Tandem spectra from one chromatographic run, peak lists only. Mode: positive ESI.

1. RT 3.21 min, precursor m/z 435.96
1) 148.66 (rel. 18)
2) 389.96 (rel. 34)
3) 390.84 (rel. 100)

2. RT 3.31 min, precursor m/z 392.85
1) 113.60 (rel. 5)
2) 148.88 (rel. 100)
3) 149.86 (rel. 37)
4) 166.62 (rel. 40)
5) 167.65 (rel. 26)
6) 260.16 (rel. 27)
7) 261.39 (rel. 33)
8) 278.65 (rel. 55)
9) 279.68 (rel. 79)
10) 280.68 (rel. 9)

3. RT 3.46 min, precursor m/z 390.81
1) 148.85 (rel. 100)
2) 166.64 (rel. 46)
3) 260.45 (rel. 12)
4) 278.62 (rel. 74)

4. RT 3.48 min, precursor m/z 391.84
1) 112.58 (rel. 8)
2) 148.87 (rel. 99)
3) 166.63 (rel. 51)
4) 258.22 (rel. 4)
5) 260.33 (rel. 46)
6) 277.80 (rel. 5)
7) 278.64 (rel. 100)

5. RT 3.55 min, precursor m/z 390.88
1) 148.86 (rel. 100)
2) 166.62 (rel. 42)
3) 259.85 (rel. 5)
4) 260.49 (rel. 9)
5) 277.84 (rel. 5)
6) 278.62 (rel. 63)

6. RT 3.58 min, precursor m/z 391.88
1) 112.37 (rel. 6)
2) 148.85 (rel. 94)
3) 166.70 (rel. 39)
4) 259.07 (rel. 5)
5) 260.34 (rel. 40)
6) 278.60 (rel. 100)
7) 279.67 (rel. 6)

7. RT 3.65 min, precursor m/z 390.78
1) 148.85 (rel. 100)
2) 166.64 (rel. 62)
3) 260.22 (rel. 16)
4) 278.60 (rel. 92)

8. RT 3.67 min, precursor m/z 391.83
1) 148.84 (rel. 100)
2) 166.02 (rel. 4)
3) 166.68 (rel. 40)
4) 260.35 (rel. 35)
5) 278.61 (rel. 98)

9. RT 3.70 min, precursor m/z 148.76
1) 72.45 (rel. 17)
2) 101.77 (rel. 26)
3) 102.81 (rel. 7)
4) 114.91 (rel. 8)
5) 115.84 (rel. 22)
6) 116.58 (rel. 96)
7) 120.79 (rel. 12)
8) 129.86 (rel. 8)
9) 134.43 (rel. 32)
10) 148.91 (rel. 100)

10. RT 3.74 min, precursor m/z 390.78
1) 148.87 (rel. 100)
2) 166.64 (rel. 58)
3) 259.91 (rel. 11)
4) 260.52 (rel. 13)
5) 278.63 (rel. 80)

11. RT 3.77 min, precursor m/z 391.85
1) 112.56 (rel. 5)
2) 148.87 (rel. 100)
3) 166.67 (rel. 43)
4) 259.74 (rel. 14)
5) 260.44 (rel. 34)
6) 277.90 (rel. 7)
7) 278.67 (rel. 100)

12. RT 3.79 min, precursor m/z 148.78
1) 72.59 (rel. 7)
2) 84.54 (rel. 2)
3) 114.93 (rel. 8)
4) 116.53 (rel. 49)
5) 120.67 (rel. 3)
6) 129.48 (rel. 19)
7) 130.69 (rel. 4)
8) 134.39 (rel. 30)
9) 138.71 (rel. 2)
10) 148.80 (rel. 100)

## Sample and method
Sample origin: Pseudomonas aeruginosa
Mass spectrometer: LCQ Advantage
Treatment: untreated
Strain: PA14
Dataset: Biofilm inhibitor taurolithocholic acid alters colony morphology, specialized metabolism, and virulence of Pseudomonas aeruginosa
Keywords: Bile acids, biofilms, taurolithocholic acid
Accession: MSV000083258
